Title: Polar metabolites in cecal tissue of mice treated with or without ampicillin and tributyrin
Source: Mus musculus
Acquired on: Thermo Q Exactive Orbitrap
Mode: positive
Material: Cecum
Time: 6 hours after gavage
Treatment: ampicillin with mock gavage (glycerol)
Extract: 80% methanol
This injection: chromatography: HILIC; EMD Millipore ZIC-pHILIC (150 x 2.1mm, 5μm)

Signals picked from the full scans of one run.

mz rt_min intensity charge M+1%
257.053 10.73 7.4e4 - -
584.255 10.73 7.3e4 1 31
168.065 10.76 4.6e5 1 8
220.105 10.76 3.5e5 - -
236.079 10.76 3.2e5 - -
219.097 10.76 2.9e5 - -
341.174 10.76 2.3e5 - -
143.081 10.76 2.1e5 - -
303.071 10.76 1.9e5 - -
188.103 10.76 1.8e5 - -
150.076 10.76 1.1e5 - -
129.066 10.76 1.1e5 - -
199.121 10.76 9.2e4 - -
175.108 10.76 9.0e4 - -
116.126 10.76 8.6e4 - -
233.113 10.76 8.5e4 - -
138.102 10.76 8.5e4 - -
256.165 10.76 8.2e4 - -
131.083 10.76 8.2e4 - -
141.139 10.76 7.2e4 - -
655.334 10.77 2.1e5 1 41
134.081 10.79 4.5e5 - -
114.091 10.79 3.7e5 - -
242.102 10.79 3.7e5 - -
74.023 10.79 3.6e5 - -
237.112 10.79 2.4e5 - -
215.139 10.79 2.4e5 - -
106.086 10.79 2.2e5 - -
180.086 10.79 1.5e5 - -
187.108 10.79 1.3e5 - -
315.158 10.79 1.2e5 - -
205.090 10.79 1.2e5 - -
144.149 10.79 1.2e5 - -
252.048 10.79 1.1e5 - -
221.092 10.79 1.0e5 - -
235.080 10.79 7.4e4 - -
160.108 10.82 3.1e5 - -
149.074 10.82 2.5e5 - -
265.154 10.82 1.9e5 - -
277.085 10.82 1.8e5 - -
192.123 10.82 1.2e5 - -
294.181 10.82 7.2e4 - -
473.218 10.83 3.0e5 1 20
240.109 10.86 3.0e5 - -
208.064 10.86 1.7e5 - -
278.065 10.86 8.9e4 - -
451.122 10.86 8.6e4 1 16
158.081 10.89 1.5e5 - -
164.037 10.89 7.1e4 - -
276.126 10.92 2.2e5 - -
145.097 10.92 1.9e5 - -
334.662 10.92 1.5e5 - -
176.164 10.92 1.5e5 - -
55.054 10.92 8.9e4 - -
519.114 10.93 1.9e5 1 28
668.319 10.93 8.0e4 1 34
149.074 10.95 3.1e5 - -
94.065 10.95 2.2e5 - -
216.123 10.95 1.9e5 - -
83.085 10.95 1.6e5 - -
144.982 10.99 8.6e5 - -
101.107 10.99 8.2e5 - -
327.158 10.99 7.2e5 - -
77.091 10.99 5.6e5 - -
159.113 10.99 4.0e5 - -
119.083 10.99 3.4e5 - -
194.129 10.99 3.0e5 - -
271.140 11.02 6.1e5 - -
231.170 11.02 2.0e5 - -
204.142 11.02 2.0e5 - -
221.186 11.08 4.7e5 - -
231.134 11.11 5.4e5 - -
60.044 11.11 2.8e5 - -
101.107 11.21 6.8e5 - -
271.140 11.21 2.2e5 - -
231.170 11.24 5.8e5 - -
61.078 11.24 2.4e5 - -
161.128 11.24 1.9e5 - -
190.144 11.27 3.9e5 - -
194.118 11.27 2.7e5 - -
188.092 11.27 1.8e5 - -
144.102 11.27 1.7e5 - -
139.119 11.27 1.7e5 - -
180.123 11.27 1.5e5 - -
120.090 11.27 1.2e5 - -
133.105 11.27 9.2e4 - -
589.173 11.28 2.1e5 1 24
810.427 11.28 1.1e5 1 47
605.147 11.28 1.1e5 1 24
517.169 11.28 1.0e5 1 23
445.166 11.28 7.1e4 1 17
306.081 11.30 8.1e5 1 16
244.079 11.30 5.2e5 - -
119.016 11.30 3.8e5 - -
228.098 11.30 2.7e5 - -
205.118 11.30 2.3e5 - -
144.048 11.30 1.8e5 - -
136.043 11.30 1.8e5 - -
189.134 11.30 1.5e5 - -
294.100 11.30 1.5e5 - -
131.081 11.30 1.4e5 - -
140.082 11.30 1.3e5 - -
246.108 11.30 1.3e5 - -
305.084 11.30 1.2e5 - -
328.186 11.30 1.2e5 - -
172.144 11.30 1.2e5 - -
227.139 11.30 1.1e5 - -
330.059 11.30 1.1e5 - -
137.046 11.30 1.0e5 - -
129.102 11.30 1.0e5 - -
101.071 11.30 9.0e4 - -
324.053 11.30 7.1e4 - -
249.108 11.30 7.0e4 - -
483.218 11.31 1.4e5 1 22
499.192 11.31 8.4e4 1 19
164.092 11.34 8.5e5 - -
107.052 11.34 7.3e5 - -
204.087 11.34 5.5e5 - -
239.139 11.34 5.5e5 - -
213.123 11.34 5.5e5 - -
192.074 11.34 5.1e5 - -
150.058 11.34 4.4e5 - -
175.108 11.34 4.3e5 - -
73.076 11.34 3.8e5 - -
243.095 11.34 3.8e5 - -
130.159 11.34 3.2e5 - -
99.091 11.34 3.1e5 - -
116.107 11.34 3.1e5 - -
226.155 11.34 3.1e5 - -
114.091 11.34 3.0e5 - -
276.196 11.34 2.8e5 - -
103.086 11.34 2.7e5 - -
260.197 11.34 2.2e5 - -
163.133 11.34 2.1e5 - -
149.082 11.34 2.0e5 - -
252.048 11.34 1.7e5 - -
205.082 11.34 1.5e5 - -
217.068 11.34 1.5e5 - -
109.076 11.34 1.5e5 - -
259.069 11.34 1.5e5 - -
117.102 11.34 1.3e5 - -
99.055 11.34 1.2e5 - -
221.144 11.34 1.2e5 - -
261.121 11.34 1.1e5 - -
115.123 11.34 1.0e5 - -
188.128 11.34 9.5e4 - -
221.113 11.34 9.5e4 - -
111.091 11.34 8.9e4 - -
145.097 11.34 7.7e4 - -
80.049 11.34 7.3e4 - -
488.178 11.34 2.9e5 1 19
476.229 11.34 1.5e5 1 22
461.236 11.34 1.2e5 1 20
124.087 11.37 5.9e5 - -
293.063 11.37 5.9e5 1 12
194.084 11.37 5.5e5 - -
327.116 11.37 3.9e5 - -
128.118 11.37 3.7e5 - -
88.087 11.37 3.2e5 - -
208.048 11.37 1.8e5 - -
171.090 11.37 1.6e5 - -
161.092 11.37 1.4e5 - -
173.140 11.37 1.4e5 - -
144.065 11.37 1.3e5 - -
253.122 11.37 1.1e5 - -
124.039 11.37 1.1e5 - -
242.115 11.37 9.9e4 - -
206.102 11.37 9.0e4 - -
114.055 11.37 8.9e4 - -
156.065 11.37 8.6e4 - -
228.196 11.37 8.2e4 - -
538.205 11.37 1.1e5 1 22
531.293 11.37 1.0e5 2 52
305.134 11.40 3.3e5 - -
73.065 11.40 2.6e5 - -
128.070 11.40 2.1e5 - -
253.129 11.40 1.6e5 - -
278.093 11.40 1.5e5 - -
256.177 11.40 1.2e5 - -
244.190 11.40 9.5e4 - -
440.220 11.41 9.0e4 2 53
212.139 11.43 4.4e5 - -
144.982 11.43 4.1e5 - -
219.097 11.43 2.9e5 - -
234.097 11.43 2.8e5 - -
85.076 11.43 2.6e5 - -
166.086 11.43 2.2e5 - -
188.103 11.43 2.0e5 - -
112.087 11.43 1.9e5 - -
95.060 11.43 1.9e5 - -
343.090 11.43 1.6e5 - -
195.122 11.43 1.1e5 - -
310.176 11.43 1.0e5 - -
130.050 11.47 4.6e5 - -
61.040 11.47 3.8e5 - -
121.076 11.47 3.8e5 - -
217.118 11.47 3.3e5 - -
135.101 11.47 2.9e5 - -
146.980 11.47 2.3e5 - -
262.129 11.47 1.9e5 - -
